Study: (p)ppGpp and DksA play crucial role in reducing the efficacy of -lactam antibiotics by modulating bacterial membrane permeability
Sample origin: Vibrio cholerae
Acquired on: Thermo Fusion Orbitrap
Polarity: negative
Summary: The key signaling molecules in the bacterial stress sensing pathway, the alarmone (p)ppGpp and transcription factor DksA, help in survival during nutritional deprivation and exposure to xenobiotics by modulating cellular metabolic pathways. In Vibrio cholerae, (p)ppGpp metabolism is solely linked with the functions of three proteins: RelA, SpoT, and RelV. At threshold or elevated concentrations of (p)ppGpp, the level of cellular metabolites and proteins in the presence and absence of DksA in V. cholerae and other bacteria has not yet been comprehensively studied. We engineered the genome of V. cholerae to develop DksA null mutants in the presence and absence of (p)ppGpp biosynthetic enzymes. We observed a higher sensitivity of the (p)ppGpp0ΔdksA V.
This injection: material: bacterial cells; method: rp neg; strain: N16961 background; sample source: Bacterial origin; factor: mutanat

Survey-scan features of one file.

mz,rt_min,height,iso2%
207.976,2.38,5.3e3,-
124.894,2.38,4.2e3,-
188.861,2.38,3.8e3,-
343.867,2.38,3.6e3,-
181.938,2.38,3.1e3,-
309.870,2.38,2.9e3,-
136.863,2.41,7.8e3,-
238.025,2.41,6.2e3,-
392.977,2.41,5.6e3,-
395.011,2.41,5.0e3,-
390.993,2.41,4.5e3,-
437.832,2.41,3.7e3,-
180.067,2.44,3.4e4,-
403.904,2.44,2.9e4,-
405.901,2.44,2.8e4,-
119.907,2.44,7.5e3,-
394.946,2.44,6.9e3,-
265.044,2.44,3.5e3,-
121.904,2.44,3.3e3,-
369.924,2.47,2.9e4,-
377.956,2.47,2.3e4,-
359.032,2.47,1.8e4,-
244.060,2.47,1.6e4,-
437.967,2.47,1.4e4,-
171.029,2.47,1.4e4,-
346.056,2.47,1.3e4,-
333.032,2.47,1.2e4,-
344.987,2.47,9.5e3,-
407.898,2.47,8.8e3,-
301.021,2.47,8.8e3,-
307.055,2.47,8.7e3,-
540.044,2.47,6.4e3,-
410.975,2.47,4.6e3,-
347.027,2.47,4.4e3,-
545.942,2.47,4.3e3,-
357.043,2.47,4.2e3,-
181.947,2.47,4.1e3,-
427.019,2.47,3.6e3,-
280.036,2.47,3.2e3,-
494.945,2.47,3.0e3,-
357.055,2.50,3.4e4,-
455.972,2.50,2.3e4,-
341.039,2.50,1.6e4,-
200.056,2.50,1.5e4,-
404.975,2.50,1.4e4,-
341.030,2.50,1.0e4,-
383.991,2.50,9.3e3,-
477.954,2.50,8.8e3,-
327.024,2.50,8.4e3,-
472.963,2.50,7.5e3,-
331.037,2.50,7.4e3,-
290.065,2.50,7.4e3,-
333.094,2.50,7.2e3,-
140.035,2.50,5.9e3,-
385.990,2.50,5.8e3,-
409.014,2.50,5.6e3,-
152.035,2.50,5.1e3,-
401.019,2.50,3.3e3,-
144.923,2.53,2.0e4,-
360.998,2.53,1.8e4,-
342.987,2.53,1.4e4,-
336.060,2.53,1.4e4,-
173.926,2.53,1.4e4,-
319.078,2.53,1.3e4,-
110.025,2.53,1.2e4,-
88.988,2.53,1.1e4,-
328.040,2.53,1.1e4,-
369.009,2.53,1.0e4,-
396.027,2.53,9.9e3,-
379.953,2.53,8.9e3,-
427.939,2.53,6.5e3,-
679.099,2.53,4.1e3,-
361.872,2.53,3.3e3,-
232.915,2.53,3.0e3,-
406.904,2.53,2.9e3,-
85.029,2.53,2.6e3,-
91.014,2.56,1.4e4,-
533.174,2.56,5.8e3,-
445.944,2.56,5.4e3,-
114.990,2.56,4.8e3,-
362.941,2.56,3.4e3,-
134.865,2.59,1.9e4,-
193.012,2.59,1.5e4,-
190.018,2.59,1.1e4,-
291.884,2.59,4.0e3,-
223.902,2.59,3.3e3,-
179.842,2.59,3.0e3,-
132.868,2.62,2.9e4,-
245.895,2.62,2.4e4,-
125.873,2.62,2.1e4,-
227.894,2.62,2.0e4,-
163.847,2.62,1.3e4,-
209.919,2.62,1.0e4,-
195.968,2.62,9.6e3,-
170.871,2.62,8.0e3,-
91.235,2.62,6.5e3,-
159.879,2.62,5.6e3,-
262.912,2.62,5.5e3,-
214.893,2.62,4.1e3,-
186.934,2.62,3.3e3,-
194.856,2.62,3.2e3,-
452.923,2.62,3.1e3,-
191.931,2.62,3.0e3,-
277.877,2.65,9.5e3,-
189.871,2.65,8.4e3,-
196.944,2.65,5.3e3,-
263.856,2.65,4.5e3,-
190.888,2.65,3.6e3,-
182.900,2.65,3.2e3,-
260.999,2.65,3.1e3,-
105.936,2.65,2.8e3,-
228.960,2.68,2.2e4,-
112.999,2.68,1.5e4,-
299.919,2.68,1.4e4,-
136.863,2.68,8.0e3,-
148.950,2.68,6.7e3,-
186.929,2.68,6.6e3,-
261.028,2.68,6.2e3,-
360.971,2.68,4.6e3,-
165.894,2.68,3.9e3,-
171.103,2.68,3.8e3,-
273.884,2.68,3.7e3,-
125.024,2.68,3.6e3,-
304.870,2.68,3.6e3,-
402.995,2.68,3.0e3,-
342.891,2.68,3.0e3,-
217.119,2.71,1.0e4,-
456.990,2.71,6.5e3,-
229.083,2.71,5.5e3,-
246.865,2.71,5.3e3,-
438.985,2.71,3.9e3,-
244.986,2.71,3.5e3,-
369.844,2.71,3.3e3,-
246.965,2.71,3.2e3,-
215.880,2.71,2.6e3,-
321.015,2.74,1.7e4,-
276.018,2.74,1.3e4,-
342.997,2.74,1.1e4,-
389.003,2.74,1.0e4,-
278.018,2.74,9.3e3,-
163.929,2.74,6.4e3,-
324.992,2.74,6.0e3,-
103.003,2.74,5.5e3,-
410.985,2.74,5.3e3,-
100.004,2.74,4.1e3,-
101.024,2.77,3.6e4,-
90.773,2.77,6.8e3,-
135.031,2.77,4.9e3,-
245.114,2.77,4.8e3,-
284.838,2.77,4.5e3,-
118.932,2.77,3.5e3,-
91.055,2.77,3.1e3,-
339.992,2.77,3.1e3,-
240.929,2.77,2.5e3,-
158.847,2.80,3.4e3,-
363.893,2.80,3.4e3,-
155.866,2.80,3.2e3,-
291.865,2.80,3.1e3,-
154.928,2.80,2.5e3,-
146.923,2.83,2.9e4,-
219.863,2.83,8.3e3,-
269.845,2.83,7.5e3,-
159.103,2.83,7.2e3,-
324.846,2.83,3.9e3,-
391.888,2.83,3.4e3,-
174.002,2.83,3.4e3,-
296.948,2.83,2.9e3,-
200.056,2.85,2.0e4,-
242.011,2.85,1.8e4,-
179.981,2.85,5.9e3,-
114.990,2.85,5.3e3,-
350.858,2.85,3.9e3,-
88.012,2.85,3.5e3,-
258.146,2.85,3.1e3,-
387.115,2.85,2.9e3,-
191.930,2.85,2.2e3,-
174.023,2.88,2.3e4,-
145.050,2.88,1.9e4,-
259.001,2.88,5.7e3,-
324.943,2.88,4.1e3,-
191.932,2.88,3.5e3,-
437.849,2.88,2.7e3,-
164.947,2.91,1.2e4,-
349.859,2.91,3.3e3,-
321.050,2.94,2.7e4,-
289.104,2.94,1.2e4,-
231.968,2.94,7.9e3,-
143.865,2.94,4.3e3,-
211.914,2.94,4.3e3,-
126.881,2.94,4.2e3,-
161.876,2.94,4.2e3,-
393.850,2.94,3.8e3,-
257.955,2.94,3.7e3,-
188.861,2.94,3.1e3,-
325.906,2.94,2.4e3,-
218.028,2.97,2.8e4,-
103.040,2.97,1.6e4,-
191.009,2.97,8.7e3,-
277.973,2.97,7.5e3,-
279.060,2.97,7.5e3,-
